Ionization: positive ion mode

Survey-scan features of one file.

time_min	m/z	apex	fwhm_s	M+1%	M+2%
7.60	348.272	4.2e1	5	-	-
7.60	133.099	4.1e1	7	-	-
7.60	1097.545	3.7e1	5	98	-
7.60	1100.546	2.6e1	4	62	-
7.61	177.128	5.9e1	7	19	-
7.61	683.465	5.5e1	5	-	-
7.61	713.404	4.2e1	5	-	-
7.61	712.388	3.4e1	5	-	-
7.61	607.454	2.7e1	3	-	-
7.61	171.104	2.7e1	5	-	-
7.61	426.171	2.5e1	7	-	-
7.61	625.456	2.4e1	6	-	-
7.61	596.300	2.2e1	5	-	-
7.61	253.071	1.7e1	6	-	-
7.61	115.964	1.2e1	7	-	-
7.62	369.198	4.8e1	4	-	-
7.62	141.959	3.1e1	3	-	-
7.62	386.168	2.9e1	4	-	-
7.62	696.392	2.5e1	5	-	-
7.62	297.234	2.0e1	5	-	-
7.63	135.119	3.9e1	6	-	-
7.63	150.131	1.2e1	3	-	-
7.64	107.087	1.4e1	8	-	-
7.65	171.991	1.1e1	5	-	-
7.66	600.305	2.1e1	3	-	-
7.67	603.309	1.1e1	5	-	-
7.68	496.216	2.6e1	3	-	-
7.68	115.076	1.4e1	4	-	-
7.69	109.101	1.6e1	10	-	-
7.70	137.133	5.6e1	6	-	-
7.70	480.236	4.2e1	4	-	-
7.70	100.511	9.9e0	5	-	-
7.70	133.102	5.1e1	7	16	-
7.70	135.115	4.9e1	5	-	-
7.70	452.223	4.8e1	3	-	-
7.70	105.069	2.7e1	7	-	-
7.70	535.154	1.1e1	4	-	-
7.71	749.292	5.5e1	5	68	-
7.71	487.236	5.0e1	4	-	-
7.71	267.112	4.3e1	4	-	-
7.71	121.101	3.3e1	6	-	-
7.71	486.234	3.2e1	6	-	-
7.71	481.241	3.0e1	3	-	-
7.71	182.978	1.9e1	3	-	-
7.72	198.160	2.7e1	5	-	-
7.72	107.085	1.9e1	4	-	-
7.73	119.086	6.0e1	7	-	-
7.73	198.156	2.8e1	5	-	-
7.74	536.139	2.5e1	3	-	-
7.75	273.077	4.0e1	2	-	-
7.77	112.967	1.2e1	6	-	-
7.78	100.507	1.7e1	21	-	-
7.78	102.013	1.3e1	6	-	-
7.79	141.984	1.3e1	5	-	-
7.80	154.993	1.8e1	8	-	-
7.81	130.011	1.3e1	4	-	-
7.81	130.005	2.2e1	11	-	-
7.81	238.062	1.1e1	3	-	-
7.82	139.989	1.8e1	3	-	-
7.82	140.996	1.0e1	6	-	-
7.83	169.982	1.5e1	6	-	-
7.84	114.973	1.3e1	4	-	-
7.84	293.211	1.2e1	6	-	-
7.86	112.518	1.0e1	9	-	-
7.90	112.957	1.3e1	7	-	-
7.92	130.967	6.6e1	11	-	-
7.92	102.014	1.9e1	4	-	-
7.92	113.013	1.1e1	7	-	-
7.93	128.954	6.3e1	4	-	-
7.93	111.983	2.6e1	27	-	-
7.93	156.964	1.7e1	4	-	-
7.93	143.963	1.1e1	9	-	-
7.93	117.936	1.0e1	4	-	-
7.97	111.518	1.6e1	7	-	-
7.99	467.273	1.5e1	4	-	-
8.02	158.001	2.8e1	7	-	-
8.02	1461.881	1.1e1	4	-	-
8.04	128.951	6.6e1	12	-	-
8.04	110.018	2.7e1	22	-	-
8.04	112.959	1.7e1	7	-	-
8.05	114.973	1.4e1	7	-	-
8.06	236.945	1.1e1	5	-	-
8.08	100.509	2.1e1	15	-	-
8.08	159.962	1.2e1	5	-	-
8.12	130.969	5.3e1	6	-	-
8.12	111.522	1.4e1	10	-	-
8.12	142.968	1.1e1	5	-	-
8.15	145.926	1.3e1	8	-	-
8.16	139.986	1.8e1	6	-	-
8.17	115.964	2.3e1	3	-	-
8.18	149.019	2.4e1	3	-	-
8.19	158.004	3.1e1	24	-	-
8.19	112.955	1.2e1	6	-	-
8.20	115.967	1.8e1	6	-	-
8.20	143.958	1.5e1	12	-	-
8.22	130.967	6.5e1	21	-	-
8.23	112.017	4.7e1	5	-	-
8.24	100.505	2.0e1	5	-	-
8.25	141.961	5.5e1	42	-	-
8.26	112.960	1.6e1	7	-	-
8.27	228.197	5.1e1	5	-	-
8.27	111.984	2.6e1	11	-	-
8.27	182.988	1.1e1	5	-	-
8.28	117.936	1.2e1	5	-	-
8.30	130.007	2.0e1	10	-	-
8.30	171.991	1.6e1	6	-	-
8.32	102.014	1.1e1	9	-	-
8.33	228.193	5.1e1	4	-	-
8.33	175.147	1.0e1	7	-	-
8.34	186.957	5.5e1	31	-	-
8.34	158.000	2.7e1	5	-	-
8.34	184.978	1.5e1	3	-	-
8.35	139.985	2.0e1	4	-	-
8.37	111.987	2.1e1	4	-	-
8.38	109.103	1.1e1	4	-	-
8.40	241.882	2.2e1	4	-	-
8.41	449.258	1.1e1	3	-	-
8.41	111.520	1.0e1	5	-	-
8.43	295.223	1.5e1	7	-	-
8.45	169.978	1.6e1	7	-	-
8.46	141.961	4.9e1	5	-	-
8.47	115.962	1.9e1	14	-	-
8.47	114.972	1.1e1	5	-	-
8.48	111.514	1.1e1	6	-	-
8.50	111.980	2.7e1	4	-	-
8.53	265.104	2.1e1	4	-	-
8.54	112.955	1.7e1	3	-	-
8.54	467.281	1.5e1	7	-	-
8.55	182.985	1.9e1	6	-	-
8.56	128.953	6.2e1	48	-	-
8.56	112.519	1.0e1	11	-	-
8.57	186.955	4.7e1	11	-	-
8.58	171.997	1.3e1	6	-	-
8.61	184.985	1.4e1	4	-	-
8.63	141.959	5.2e1	4	-	-
8.63	112.956	1.6e1	7	-	-
8.63	184.992	1.1e1	6	-	-
8.65	143.959	1.4e1	10	-	-
8.66	115.965	2.6e1	12	-	-
8.67	112.015	5.4e1	69	-	-
8.67	169.976	2.1e1	3	-	-
8.68	171.992	1.5e1	4	-	-
8.68	467.276	1.5e1	7	-	-
8.69	113.059	1.0e1	3	-	-
8.71	130.006	2.0e1	8	-	-
8.71	241.884	1.5e1	6	-	-
8.72	100.507	2.4e1	7	-	-
8.73	112.516	1.4e1	5	-	-
8.73	102.012	1.4e1	3	-	-
8.74	111.518	1.3e1	7	-	-
8.75	143.960	2.1e1	7	-	-
8.79	139.987	2.1e1	4	-	-
8.79	111.522	1.8e1	4	-	-
8.79	156.965	1.3e1	4	-	-
8.80	110.018	3.6e1	86	-	-
8.82	111.984	2.6e1	18	-	-
8.84	111.517	1.2e1	3	-	-
8.85	111.981	2.0e1	3	-	-
8.86	141.958	4.7e1	5	-	-
8.86	112.517	1.0e1	6	-	-
8.87	102.013	1.4e1	2	-	-
8.88	275.201	5.0e1	3	-	-
8.88	169.977	1.6e1	6	-	-
8.89	186.956	5.7e1	12	-	-
8.91	154.996	2.2e1	5	-	-
8.94	275.200	6.2e1	3	-	-
8.94	333.202	1.3e1	3	-	-
8.95	288.291	1.1e1	8	-	-
8.96	303.889	1.1e1	4	-	-
8.98	145.930	1.7e1	4	-	-
9.01	111.985	2.0e1	3	-	-
9.01	126.960	1.1e1	3	-	-
9.02	154.996	1.9e1	3	-	-
9.03	130.009	1.7e1	13	-	-
9.03	112.958	1.5e1	4	-	-
9.05	115.964	2.4e1	14	-	-
9.05	279.229	1.8e1	4	-	-
9.06	128.953	4.4e1	3	-	-
9.08	111.517	1.4e1	6	-	-
9.09	369.170	2.7e1	4	-	-
9.09	795.341	2.0e1	4	-	-
9.09	147.066	1.7e1	4	-	-
9.10	154.988	1.9e1	4	-	-
9.13	389.186	5.4e1	5	-	-
9.13	147.064	2.5e1	8	-	-
9.14	827.259	2.7e1	4	-	-
9.14	247.016	1.5e1	3	-	-
9.14	155.002	1.4e1	3	-	-
9.15	281.103	5.1e1	7	-	-
9.15	425.137	5.1e1	4	-	-
9.15	486.097	5.1e1	6	-	-
9.15	795.325	4.7e1	4	48	-
9.15	440.087	2.0e1	4	-	-
9.16	467.236	4.6e1	8	-	-
9.16	791.373	3.8e1	5	-	-
9.16	369.174	3.3e1	5	-	-
9.16	488.265	3.3e1	6	-	-
9.16	826.256	2.9e1	4	-	-
9.16	127.041	1.2e1	3	-	-
9.19	288.288	4.8e1	4	-	-
9.21	449.271	1.5e1	3	33	-
9.23	158.003	3.3e1	36	-	-
9.24	100.509	2.3e1	18	-	-
9.24	154.990	1.8e1	6	-	-
9.25	277.185	3.1e1	8	-	-
9.26	128.952	5.4e1	40	-	-
9.26	171.991	1.5e1	6	-	-
9.27	186.959	4.6e1	12	-	-
9.27	169.977	1.6e1	6	-	-
9.33	111.983	3.1e1	5	-	-
9.33	117.957	1.6e1	5	-	-
9.34	141.960	5.3e1	12	-	-
9.34	158.002	3.1e1	10	-	-
9.34	111.519	2.1e1	29	-	-
9.35	141.965	4.9e1	5	-	-
9.36	130.006	1.9e1	9	-	-
9.36	112.963	1.4e1	3	-	-
9.37	140.995	1.2e1	8	-	-
9.37	159.967	1.1e1	7	-	-
9.38	139.985	2.5e1	5	-	-
9.40	184.983	1.5e1	3	-	-
9.42	186.955	4.0e1	5	-	-
9.42	130.007	1.7e1	8	-	-
9.43	115.967	2.2e1	11	-	-
9.43	182.987	2.1e1	5	-	-
9.43	288.286	1.6e1	5	-	-
9.43	169.976	1.2e1	7	-	-
9.46	186.960	4.9e1	9	-	-
9.46	111.984	2.3e1	11	-	-
9.48	100.504	1.7e1	4	-	-
9.48	159.970	1.5e1	2	-	-
9.51	316.287	2.9e1	3	-	-
9.51	143.961	1.4e1	5	-	-
9.52	102.012	1.3e1	4	-	-
9.56	141.960	5.3e1	11	-	-
9.61	111.980	2.2e1	6	-	-
9.61	275.198	1.6e1	4	-	-
9.66	130.013	1.1e1	3	-	-
9.67	114.968	1.2e1	8	-	-
9.67	112.514	1.0e1	9	-	-
9.67	143.959	1.9e1	7	-	-
9.68	139.985	3.1e1	9	-	-
9.68	165.986	1.0e1	5	-	-
9.69	184.980	2.3e1	7	-	-
9.70	194.117	2.3e1	7	-	-
9.72	130.968	5.2e1	17	-	-
9.72	186.958	4.1e1	4	-	-
9.72	194.121	2.9e1	4	-	-
9.74	115.964	2.4e1	11	-	-
9.76	112.957	1.5e1	9	-	-
9.78	113.963	4.8e1	7	-	-
9.79	128.955	4.4e1	3	-	-
9.79	111.521	1.9e1	24	-	-
9.82	158.007	2.6e1	5	-	-
9.82	143.956	1.7e1	6	-	-
9.83	141.964	5.0e1	3	-	-
9.83	169.982	1.9e1	4	-	-
9.83	258.884	1.1e1	4	-	-
9.84	140.996	1.7e1	3	-	-
9.84	153.991	1.2e1	3	-	-
9.84	102.014	1.0e1	5	-	-
9.86	100.508	2.4e1	27	-	-
9.87	186.960	4.2e1	12	-	-
9.92	110.018	4.3e1	42	-	-
9.92	158.006	2.1e1	4	-	-
9.96	128.952	5.3e1	8	-	-
9.97	184.987	2.0e1	4	-	-
9.98	112.958	1.9e1	3	-	-
9.98	243.884	1.4e1	4	-	-
9.99	156.985	1.3e1	4	-	-
10.00	186.956	4.3e1	4	-	-
10.00	387.190	3.3e1	7	-	-
10.00	130.966	4.6e1	26	7	-
10.00	139.985	2.4e1	10	-	-
10.00	143.961	2.0e1	11	-	-
10.00	117.965	1.0e1	8	-	-
10.01	111.982	2.2e1	16	-	-
10.03	446.242	1.0e1	2	-	-
10.05	158.004	2.9e1	21	-	-
10.07	318.300	2.8e1	2	-	-
10.08	112.957	1.6e1	4	-	-
10.10	460.267	5.5e1	5	-	-
10.11	446.251	3.8e1	2	-	-
10.13	113.015	1.2e1	6	17	-
10.14	100.507	2.3e1	11	-	-
10.15	111.518	2.1e1	5	-	-
10.16	184.988	1.9e1	19	-	-
10.17	113.965	6.0e1	49	-	-
10.18	130.005	1.6e1	2	-	-
10.18	145.956	1.1e1	6	-	-
10.20	159.969	1.5e1	7	-	-
10.20	153.125	1.1e1	2	-	-
10.21	135.117	5.3e1	5	-	-
10.21	154.990	1.8e1	4	-	-
10.21	184.982	1.5e1	5	-	-
10.22	115.967	2.3e1	17	-	-
10.22	143.957	1.3e1	5	-	-
10.22	169.977	1.1e1	8	-	-
10.23	128.952	4.5e1	17	-	-
10.27	381.259	5.5e1	2	-	-
10.27	141.961	4.8e1	4	-	-
10.27	112.961	1.7e1	2	-	-
10.28	516.317	1.5e1	4	-	-
10.30	191.177	4.4e1	5	-	-
10.30	121.104	1.2e1	8	-	-
10.31	135.118	5.9e1	7	-	-
10.31	191.180	5.2e1	11	-	-
10.31	209.193	2.4e1	5	-	-
10.32	341.265	3.2e1	9	37	-
10.32	382.267	2.7e1	5	-	-
10.32	100.011	1.0e1	10	-	-
10.33	151.094	2.6e1	7	-	-
10.33	515.322	5.0e1	2	-	-
10.33	151.098	2.4e1	7	-	-
10.33	130.008	1.6e1	2	-	-
10.34	704.324	5.2e1	3	63	-
10.34	701.336	4.7e1	5	-	-
10.34	571.238	2.9e1	6	-	-
10.34	130.964	2.7e1	4	-	-
10.34	420.329	2.3e1	4	-	-
10.34	369.147	1.6e1	5	-	-
10.35	677.371	6.6e1	3	-	-
10.35	705.817	5.8e1	5	-	-
10.35	569.237	3.0e1	3	-	-
10.35	733.283	2.8e1	4	-	-
10.35	715.334	2.5e1	4	-	-
10.35	728.282	1.6e1	2	-	-
10.35	269.176	1.2e1	3	-	-
10.36	434.345	2.6e1	5	-	-
10.36	779.273	1.8e1	4	-	-
10.37	151.101	2.1e1	7	-	-
10.38	111.984	1.6e1	9	-	-
10.38	112.520	1.4e1	6	-	-
10.38	169.974	1.2e1	4	-	-
10.38	101.074	9.8e0	4	-	-
10.40	141.957	4.5e1	11	-	-
10.40	191.181	1.5e1	5	-	-
10.41	382.267	3.2e1	4	-	-
10.41	110.015	2.4e1	5	-	-
10.42	425.282	2.2e1	8	-	-
10.43	376.302	5.0e1	10	-	-
10.43	143.040	1.0e1	5	-	-
10.44	184.986	2.7e1	3	-	-
10.45	425.290	2.4e1	3	-	-
10.45	412.217	1.3e1	4	-	-
10.46	434.353	3.5e1	3	-	-
10.47	128.954	3.5e1	26	-	-
10.49	115.965	1.9e1	4	-	-
10.50	540.293	1.8e1	4	-	-
10.50	154.984	1.4e1	6	-	-
10.51	452.236	3.6e1	4	-	-
10.51	158.005	2.5e1	8	-	-
10.52	412.203	3.2e1	3	-	-
10.52	286.617	1.7e1	4	-	-
10.53	112.517	1.3e1	5	-	-
10.53	112.959	1.1e1	5	-	-
10.53	541.298	1.0e1	4	-	-
10.54	111.519	2.3e1	10	-	-
10.54	169.975	1.0e1	4	-	-
10.54	117.961	1.0e1	6	-	-
10.55	335.255	5.6e1	7	-	-
10.55	154.992	1.9e1	6	-	-
10.55	460.270	2.6e1	5	-	-
10.55	182.977	1.8e1	6	-	-
10.57	735.279	1.2e1	2	-	-
10.58	367.140	5.9e1	3	-	-
10.58	368.150	2.9e1	6	-	-
10.59	130.966	3.5e1	10	-	-
10.59	139.988	2.7e1	11	-	-
10.60	115.964	2.2e1	11	-	-
10.60	112.520	1.1e1	6	-	-
10.61	708.391	5.5e1	3	-	-
10.61	336.254	2.7e1	5	-	-
10.61	569.238	2.6e1	7	-	-
10.61	678.360	2.0e1	5	-	-
10.61	140.998	1.4e1	9	-	-
10.61	767.255	1.0e1	4	-	-
10.61	779.305	1.0e1	5	-	-
10.62	696.417	5.7e1	3	-	-
10.62	677.376	5.3e1	4	-	-
10.62	706.826	5.2e1	4	-	-
10.62	728.282	2.9e1	4	-	-
10.62	571.234	2.6e1	3	-	-
10.62	1406.651	1.4e1	2	-	-
10.62	573.232	1.2e1	4	-	-
10.63	659.363	6.5e1	4	-	-
10.63	366.140	4.5e1	5	-	-
10.63	243.211	3.7e1	4	-	-
10.63	569.225	3.5e1	5	-	-
10.63	293.208	3.1e1	5	-	-
10.65	577.273	3.9e1	3	-	-
10.65	241.884	1.7e1	3	-	-
10.69	141.962	4.8e1	16	-	-
10.69	186.960	3.9e1	17	-	-
10.69	130.969	3.0e1	4	-	-
10.69	143.964	2.0e1	5	-	-
10.69	617.247	1.6e1	3	-	-
10.70	111.519	2.3e1	13	-	-
10.71	458.273	2.6e1	3	-	-
10.71	171.992	1.0e1	5	-	-
